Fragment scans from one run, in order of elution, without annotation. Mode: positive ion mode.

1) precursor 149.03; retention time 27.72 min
msms = [
    (72.70,11),
    (116.21,100),
    (116.83,68),
    (118.84,6),
    (129.75,6),
    (134.44,66),
    (148.71,28)
]

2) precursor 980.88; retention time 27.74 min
msms = [
    (281.03,12),
    (281.77,6),
    (297.06,4),
    (298.57,35),
    (299.54,23),
    (312.47,2),
    (325.08,23),
    (326.09,6),
    (327.17,4),
    (340.92,17),
    (342.70,14),
    (343.99,3),
    (344.64,18),
    (354.63,32),
    (355.69,24),
    (356.37,9),
    (358.49,100),
    (359.52,11),
    (370.98,7),
    (372.77,3),
    (376.06,9),
    (401.26,3),
    (418.76,3),
    (419.44,20),
    (428.74,61),
    (429.74,51),
    (446.26,8),
    (501.39,4),
    (502.54,22),
    (503.76,74),
    (535.35,6),
    (628.50,5),
    (720.16,12),
    (945.68,12),
    (961.94,14),
    (980.66,2)
]

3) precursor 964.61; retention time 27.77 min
msms = [
    (315.02,13),
    (332.91,21),
    (339.59,19),
    (351.21,56),
    (355.06,14),
    (366.82,20),
    (492.72,19),
    (505.11,19),
    (507.37,33),
    (515.22,59),
    (518.96,27),
    (535.30,25),
    (562.16,18),
    (595.41,12),
    (599.17,28),
    (604.47,18),
    (613.32,18),
    (617.34,62),
    (627.35,50),
    (631.31,100),
    (635.29,67),
    (649.24,42),
    (663.42,21),
    (709.13,12),
    (769.20,14),
    (783.43,20),
    (799.26,24),
    (801.28,21),
    (819.43,32),
    (871.15,18),
    (893.31,56),
    (911.48,86),
    (928.23,21),
    (929.47,34),
    (947.50,45),
    (964.95,20)
]

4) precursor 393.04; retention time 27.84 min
msms = [
    (112.23,7),
    (113.62,2),
    (123.19,2),
    (148.38,1),
    (149.01,100),
    (150.00,67),
    (150.94,13),
    (162.89,1),
    (163.98,5),
    (166.17,2),
    (166.79,56),
    (167.82,18),
    (169.01,1),
    (180.60,1),
    (182.82,2),
    (254.36,2),
    (260.53,15),
    (261.41,10),
    (277.85,5),
    (278.78,33),
    (279.75,59),
    (280.73,11),
    (393.20,1)
]

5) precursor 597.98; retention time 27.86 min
msms = [
    (289.73,12),
    (298.65,47),
    (299.37,11),
    (305.77,53),
    (328.20,22),
    (346.20,10),
    (353.72,14),
    (354.60,87),
    (355.40,8),
    (361.75,100),
    (368.88,38),
    (370.15,13),
    (386.48,12),
    (387.64,9),
    (410.80,31),
    (416.77,12),
    (417.87,51),
    (429.09,11),
    (448.86,14),
    (462.46,14),
    (466.90,56),
    (480.68,27),
    (482.62,11),
    (483.70,9),
    (485.06,58),
    (495.60,21),
    (497.82,17),
    (498.42,48),
    (500.67,16),
    (517.16,9),
    (540.98,45),
    (541.74,65),
    (579.07,64),
    (580.15,44),
    (594.22,13),
    (595.84,22)
]

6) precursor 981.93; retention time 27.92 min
msms = [
    (280.80,26),
    (281.85,9),
    (282.96,10),
    (297.25,7),
    (298.42,65),
    (299.48,24),
    (325.27,37),
    (326.14,13),
    (327.10,17),
    (328.08,8),
    (342.65,28),
    (345.95,11),
    (354.84,15),
    (356.24,29),
    (356.94,17),
    (358.56,77),
    (359.52,17),
    (360.51,33),
    (372.35,13),
    (372.95,7),
    (400.79,13),
    (428.81,100),
    (429.85,62),
    (430.80,68),
    (462.58,11),
    (488.90,9),
    (502.77,29),
    (503.64,57),
    (504.71,40),
    (535.01,12),
    (697.00,7),
    (726.87,15),
    (931.27,9),
    (948.57,9),
    (963.91,10),
    (964.58,14)
]

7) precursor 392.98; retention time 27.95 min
msms = [
    (112.66,3),
    (113.79,4),
    (120.80,1),
    (148.24,3),
    (149.02,100),
    (150.05,51),
    (150.99,4),
    (163.00,2),
    (163.99,2),
    (166.73,65),
    (167.80,17),
    (168.85,4),
    (180.69,3),
    (181.72,4),
    (235.15,1),
    (259.65,2),
    (260.79,11),
    (261.52,13),
    (262.62,3),
    (277.53,2),
    (278.81,40),
    (279.76,65),
    (280.69,8)
]

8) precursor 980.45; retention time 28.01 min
msms = [
    (278.04,47),
    (280.96,64),
    (297.84,26),
    (298.55,87),
    (299.71,11),
    (324.90,13),
    (327.13,10),
    (340.83,2),
    (342.01,13),
    (344.82,29),
    (354.83,23),
    (356.49,15),
    (358.56,99),
    (372.54,60),
    (414.82,14),
    (428.62,100),
    (429.59,20),
    (460.12,10),
    (461.43,6),
    (502.42,21),
    (503.03,11),
    (617.17,7),
    (628.13,12),
    (632.04,16),
    (779.66,15),
    (814.95,9),
    (842.10,5),
    (955.43,17),
    (962.07,4)
]

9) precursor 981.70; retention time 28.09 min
msms = [
    (280.75,69),
    (282.04,47),
    (282.95,23),
    (284.05,11),
    (298.83,23),
    (300.74,24),
    (312.67,32),
    (313.99,20),
    (324.86,17),
    (326.15,24),
    (327.15,17),
    (328.98,20),
    (340.73,23),
    (343.15,13),
    (344.49,63),
    (345.81,36),
    (354.80,45),
    (355.81,12),
    (356.86,30),
    (358.44,50),
    (359.70,57),
    (360.55,20),
    (372.56,27),
    (414.97,33),
    (427.96,12),
    (428.73,100),
    (429.73,91),
    (430.71,67),
    (448.59,20),
    (476.80,12),
    (502.91,38),
    (504.71,43),
    (615.44,15),
    (726.28,14),
    (943.55,27),
    (963.54,22)
]

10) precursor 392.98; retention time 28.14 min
msms = [
    (112.32,4),
    (113.57,3),
    (148.35,2),
    (149.00,100),
    (150.01,44),
    (150.99,5),
    (163.14,6),
    (164.08,4),
    (166.12,5),
    (166.81,42),
    (167.76,22),
    (168.41,1),
    (180.75,2),
    (181.78,2),
    (254.71,1),
    (259.58,3),
    (260.55,10),
    (261.53,14),
    (262.62,2),
    (277.39,3),
    (278.84,34),
    (279.78,52),
    (280.75,4)
]

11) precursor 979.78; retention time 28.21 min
msms = [
    (281.02,26),
    (297.12,5),
    (298.46,30),
    (312.38,7),
    (325.17,12),
    (336.36,9),
    (341.03,11),
    (344.67,4),
    (354.84,29),
    (356.87,10),
    (357.73,9),
    (358.51,18),
    (372.45,15),
    (386.55,3),
    (388.66,4),
    (414.82,8),
    (428.78,62),
    (460.27,5),
    (490.83,7),
    (502.65,100),
    (533.49,1),
    (534.47,9),
    (551.95,9),
    (562.61,2),
    (575.57,2),
    (662.84,5),
    (746.74,3),
    (863.67,2),
    (867.56,9),
    (898.50,2),
    (936.73,7),
    (944.76,6),
    (962.52,7),
    (979.62,7)
]

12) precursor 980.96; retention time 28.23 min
msms = [
    (282.15,9),
    (298.84,16),
    (299.63,11),
    (308.82,9),
    (312.79,15),
    (325.11,12),
    (325.99,3),
    (327.26,19),
    (344.68,13),
    (355.73,4),
    (356.40,4),
    (358.52,40),
    (359.59,9),
    (372.50,8),
    (386.54,20),
    (414.84,5),
    (415.83,6),
    (428.76,34),
    (429.70,100),
    (460.82,2),
    (467.86,10),
    (502.89,35),
    (503.84,2),
    (520.66,20),
    (532.15,8),
    (589.30,11),
    (691.58,13),
    (915.06,2)
]

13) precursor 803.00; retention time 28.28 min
msms = [
    (412.54,24),
    (675.61,26),
    (690.55,28),
    (715.05,11),
    (729.31,100),
    (730.35,5),
    (760.07,31)
]

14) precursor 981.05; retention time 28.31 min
msms = [
    (281.02,10),
    (281.95,9),
    (294.47,8),
    (297.01,11),
    (298.57,63),
    (315.14,6),
    (325.07,49),
    (326.11,3),
    (340.73,6),
    (341.97,34),
    (343.48,15),
    (344.72,25),
    (354.82,12),
    (355.68,28),
    (358.40,95),
    (359.49,42),
    (367.12,8),
    (371.91,17),
    (373.69,17),
    (387.09,7),
    (404.13,10),
    (414.66,15),
    (415.74,26),
    (419.50,28),
    (428.72,100),
    (429.91,62),
    (444.72,6),
    (489.96,11),
    (502.86,60),
    (503.69,40),
    (524.98,10),
    (532.30,18),
    (577.51,14),
    (850.13,17),
    (963.20,6),
    (981.38,7)
]

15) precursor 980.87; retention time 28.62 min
msms = [
    (280.94,49),
    (283.49,32),
    (294.85,24),
    (295.69,7),
    (298.25,28),
    (299.06,49),
    (312.07,32),
    (324.69,100),
    (327.28,4),
    (330.51,40),
    (344.48,31),
    (354.81,31),
    (356.04,42),
    (357.85,32),
    (358.53,20),
    (359.61,74),
    (401.75,10),
    (402.83,13),
    (414.45,18),
    (416.02,14),
    (428.83,67),
    (429.78,72),
    (502.62,43),
    (503.80,89),
    (559.97,23)
]

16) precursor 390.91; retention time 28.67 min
msms = [
    (112.57,4),
    (149.02,100),
    (165.90,2),
    (166.74,52),
    (180.41,1),
    (260.52,16),
    (278.71,62)
]

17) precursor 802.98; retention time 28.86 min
msms = [
    (412.98,43),
    (614.97,11),
    (657.89,4),
    (675.90,14),
    (680.18,10),
    (729.18,100),
    (730.39,14)
]

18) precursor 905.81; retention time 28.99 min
msms = [
    (266.99,7),
    (284.58,6),
    (294.77,3),
    (297.96,21),
    (312.96,2),
    (314.71,4),
    (324.99,18),
    (337.24,4),
    (340.86,8),
    (344.59,26),
    (354.87,42),
    (356.30,3),
    (357.88,13),
    (358.51,89),
    (414.89,11),
    (428.15,5),
    (428.88,100),
    (489.02,4),
    (561.11,2),
    (589.15,3),
    (603.16,6),
    (607.63,2),
    (631.37,4),
    (649.42,7),
    (761.02,3),
    (887.87,4)
]

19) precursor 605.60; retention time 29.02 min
msms = [
    (194.39,7),
    (204.83,18),
    (278.55,3),
    (297.65,5),
    (306.92,24),
    (313.45,7),
    (334.72,2),
    (344.36,3),
    (352.37,7),
    (354.01,4),
    (355.98,1),
    (362.24,8),
    (369.43,17),
    (370.80,3),
    (381.63,8),
    (390.71,7),
    (409.98,19),
    (410.58,10),
    (414.24,21),
    (415.82,3),
    (418.29,24),
    (425.64,44),
    (436.93,25),
    (447.39,4),
    (477.02,6),
    (478.48,3),
    (482.88,36),
    (487.10,1),
    (493.29,61),
    (498.70,17),
    (514.45,7),
    (549.22,74),
    (550.41,2),
    (589.05,7),
    (595.09,100),
    (596.10,13)
]

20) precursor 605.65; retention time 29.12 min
msms = [
    (237.86,5),
    (278.54,1),
    (305.02,3),
    (306.75,9),
    (308.45,11),
    (316.95,3),
    (361.34,4),
    (362.58,10),
    (363.38,4),
    (370.43,8),
    (371.61,10),
    (389.21,3),
    (409.84,7),
    (410.57,8),
    (413.11,10),
    (414.23,1),
    (417.00,1),
    (417.99,10),
    (425.81,6),
    (436.96,13),
    (463.57,1),
    (465.99,3),
    (482.87,19),
    (483.78,3),
    (491.76,3),
    (493.24,45),
    (494.61,14),
    (497.01,1),
    (512.77,2),
    (549.12,40),
    (549.81,11),
    (551.24,6),
    (576.75,3),
    (593.79,1),
    (594.99,100),
    (595.95,23)
]

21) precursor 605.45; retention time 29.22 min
msms = [
    (250.34,15),
    (259.51,10),
    (306.20,43),
    (334.45,7),
    (335.11,18),
    (352.22,2),
    (353.56,7),
    (361.47,13),
    (362.21,23),
    (363.14,7),
    (364.44,4),
    (365.18,1),
    (369.38,7),
    (371.06,9),
    (381.32,2),
    (388.13,6),
    (390.95,4),
    (402.17,6),
    (410.32,8),
    (414.57,3),
    (418.21,19),
    (425.92,5),
    (437.30,30),
    (448.07,4),
    (463.45,3),
    (464.34,7),
    (482.67,27),
    (484.05,4),
    (493.13,83),
    (493.91,3),
    (499.81,5),
    (510.16,6),
    (549.25,51),
    (595.05,100),
    (596.10,20),
    (601.28,4)
]

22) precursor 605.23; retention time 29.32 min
msms = [
    (250.75,4),
    (278.44,6),
    (279.64,5),
    (305.52,18),
    (334.52,3),
    (340.88,2),
    (344.57,5),
    (352.50,7),
    (354.27,13),
    (355.65,1),
    (359.50,8),
    (362.49,11),
    (368.86,6),
    (369.76,10),
    (381.32,1),
    (388.16,10),
    (409.88,14),
    (416.27,3),
    (417.63,14),
    (418.42,6),
    (436.96,9),
    (438.14,3),
    (447.07,7),
    (459.75,2),
    (482.88,15),
    (492.85,49),
    (493.60,12),
    (549.21,45),
    (571.09,10),
    (575.56,1),
    (595.03,100),
    (596.32,2),
    (598.67,2)
]

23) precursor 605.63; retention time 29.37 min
msms = [
    (244.06,2),
    (250.36,5),
    (297.86,5),
    (306.55,7),
    (352.66,9),
    (354.19,6),
    (362.40,9),
    (371.15,1),
    (390.44,2),
    (410.25,16),
    (411.32,4),
    (412.22,4),
    (418.51,23),
    (425.70,2),
    (437.44,2),
    (461.55,2),
    (463.60,5),
    (464.40,3),
    (465.29,2),
    (479.53,5),
    (483.01,10),
    (483.96,4),
    (493.12,33),
    (493.79,3),
    (496.71,1),
    (549.15,53),
    (549.79,19),
    (572.11,4),
    (594.29,10),
    (595.02,100),
    (596.01,23)
]

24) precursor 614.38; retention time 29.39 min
msms = [
    (203.00,10),
    (224.83,8),
    (237.98,7),
    (259.42,69),
    (305.66,56),
    (306.49,29),
    (315.54,90),
    (344.87,9),
    (386.62,46),
    (388.24,16),
    (400.10,10),
    (400.86,16),
    (418.80,7),
    (438.10,9),
    (445.40,22),
    (446.78,10),
    (454.99,9),
    (462.90,72),
    (464.03,77),
    (465.18,8),
    (472.30,32),
    (477.91,40),
    (480.54,7),
    (481.42,20),
    (496.60,20),
    (497.90,33),
    (498.70,38),
    (499.93,18),
    (500.75,40),
    (567.09,70),
    (568.64,47),
    (569.26,100),
    (575.16,65),
    (576.13,29),
    (588.24,13),
    (591.13,9)
]

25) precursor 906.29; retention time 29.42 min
msms = [
    (267.07,7),
    (281.04,6),
    (284.24,3),
    (284.91,10),
    (298.34,9),
    (325.20,24),
    (340.86,9),
    (354.80,17),
    (358.49,74),
    (368.97,4),
    (372.73,4),
    (413.69,2),
    (418.58,3),
    (428.16,5),
    (428.85,100),
    (475.48,4),
    (502.77,13),
    (530.81,2),
    (576.76,5),
    (607.18,4),
    (631.44,1),
    (636.77,7),
    (649.40,3),
    (733.42,4),
    (833.30,2),
    (869.70,2),
    (888.15,4)
]

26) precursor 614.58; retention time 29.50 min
msms = [
    (193.63,32),
    (202.34,32),
    (235.00,11),
    (258.14,6),
    (259.56,23),
    (290.72,6),
    (305.75,7),
    (314.50,13),
    (315.29,36),
    (332.37,73),
    (344.64,6),
    (356.92,9),
    (368.74,6),
    (388.78,17),
    (390.80,22),
    (418.06,8),
    (426.22,10),
    (436.87,11),
    (454.78,5),
    (456.79,15),
    (457.70,17),
    (463.02,34),
    (464.17,7),
    (475.08,10),
    (477.11,6),
    (497.89,17),
    (498.90,86),
    (499.73,48),
    (522.80,10),
    (532.12,15),
    (569.05,89),
    (575.05,100),
    (576.05,59),
    (577.15,23),
    (591.90,21),
    (611.95,7)
]

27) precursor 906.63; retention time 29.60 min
msms = [
    (265.28,1),
    (266.89,4),
    (280.76,2),
    (281.87,1),
    (284.62,8),
    (285.75,2),
    (298.63,6),
    (325.09,25),
    (340.62,7),
    (341.94,2),
    (342.66,4),
    (344.44,3),
    (350.90,1),
    (351.81,2),
    (354.76,30),
    (356.07,5),
    (358.46,40),
    (359.46,3),
    (372.52,4),
    (414.67,5),
    (417.10,6),
    (428.82,100),
    (429.92,2),
    (460.23,4),
    (476.20,2),
    (477.05,1),
    (502.71,4),
    (562.79,3),
    (592.29,2),
    (607.23,2),
    (630.96,2),
    (632.29,4),
    (648.82,2),
    (650.00,1),
    (887.28,1),
    (888.22,1)
]

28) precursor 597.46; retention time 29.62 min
msms = [
    (177.75,27),
    (234.09,16),
    (249.62,47),
    (310.37,22),
    (336.70,28),
    (353.28,10),
    (354.82,36),
    (372.33,5),
    (402.10,22),
    (410.10,24),
    (431.01,16),
    (440.32,11),
    (441.49,10),
    (449.55,8),
    (466.41,56),
    (481.65,4),
    (482.73,34),
    (499.23,24),
    (541.36,45),
    (552.29,3),
    (578.37,30),
    (579.02,100),
    (579.88,28),
    (588.78,33),
    (594.54,19),
    (597.32,20)
]

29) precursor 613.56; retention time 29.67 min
msms = [
    (303.12,18),
    (321.54,9),
    (324.87,2),
    (358.02,12),
    (361.99,20),
    (368.28,10),
    (385.18,6),
    (386.51,9),
    (391.01,9),
    (437.00,4),
    (440.29,5),
    (461.97,12),
    (462.99,18),
    (480.65,10),
    (492.48,9),
    (493.92,2),
    (497.08,4),
    (498.66,5),
    (512.87,10),
    (529.59,7),
    (567.12,3),
    (572.77,29),
    (575.10,100),
    (581.15,4),
    (590.97,15),
    (610.25,5)
]

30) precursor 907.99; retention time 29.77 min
msms = [
    (266.93,4),
    (269.95,6),
    (280.88,6),
    (282.02,15),
    (284.53,8),
    (298.65,22),
    (299.74,15),
    (300.56,5),
    (324.94,20),
    (325.70,6),
    (327.05,8),
    (341.00,11),
    (341.88,10),
    (342.61,15),
    (345.54,3),
    (354.78,39),
    (355.82,21),
    (356.76,9),
    (358.43,57),
    (359.51,39),
    (360.59,4),
    (369.53,7),
    (370.74,3),
    (401.71,4),
    (427.79,6),
    (428.88,100),
    (429.92,57),
    (430.88,32),
    (459.83,8),
    (502.85,15),
    (518.94,3),
    (577.07,6),
    (627.41,3),
    (795.27,5),
    (874.96,5),
    (906.15,5)
]

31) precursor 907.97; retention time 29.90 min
msms = [
    (265.09,4),
    (266.87,5),
    (281.24,9),
    (282.09,5),
    (286.77,2),
    (295.95,4),
    (297.45,3),
    (298.75,8),
    (300.17,7),
    (325.12,9),
    (326.20,3),
    (340.90,7),
    (341.96,21),
    (342.96,12),
    (343.70,4),
    (344.58,4),
    (354.81,46),
    (355.93,33),
    (357.09,5),
    (358.43,68),
    (359.56,27),
    (360.56,17),
    (372.61,5),
    (375.12,2),
    (401.66,3),
    (412.86,3),
    (428.83,100),
    (429.88,64),
    (430.85,25),
    (461.21,6),
    (503.99,6),
    (608.57,2),
    (787.42,3),
    (888.25,4),
    (889.24,4),
    (907.81,5)
]

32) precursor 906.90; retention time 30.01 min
msms = [
    (266.88,2),
    (281.01,9),
    (282.20,4),
    (282.80,3),
    (284.64,7),
    (294.59,4),
    (297.07,2),
    (298.38,16),
    (325.14,23),
    (325.96,9),
    (328.00,2),
    (340.99,16),
    (342.12,11),
    (344.18,5),
    (344.98,3),
    (354.80,62),
    (355.88,8),
    (356.65,3),
    (358.48,92),
    (359.48,8),
    (372.19,12),
    (400.99,3),
    (415.17,5),
    (418.24,2),
    (428.79,100),
    (429.76,27),
    (460.45,5),
    (502.70,8),
    (503.70,4),
    (534.58,4),
    (562.83,3),
    (608.24,2),
    (631.26,4),
    (650.06,1),
    (888.68,2),
    (905.40,1)
]

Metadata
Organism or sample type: Pseudomonas aeruginosa
Instrument: LCQ Advantage
Study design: Pseudomonas aeruginosa PA14 was grown with or without the bile acid taurolithocholic acid (TLCA) to see how it alters specialized metabolism. Extracts were separated into fractions A-G and analysed by tandem MS, with media-only and media plus TLCA controls.
Strain: PA14
Treatment: untreated
Title: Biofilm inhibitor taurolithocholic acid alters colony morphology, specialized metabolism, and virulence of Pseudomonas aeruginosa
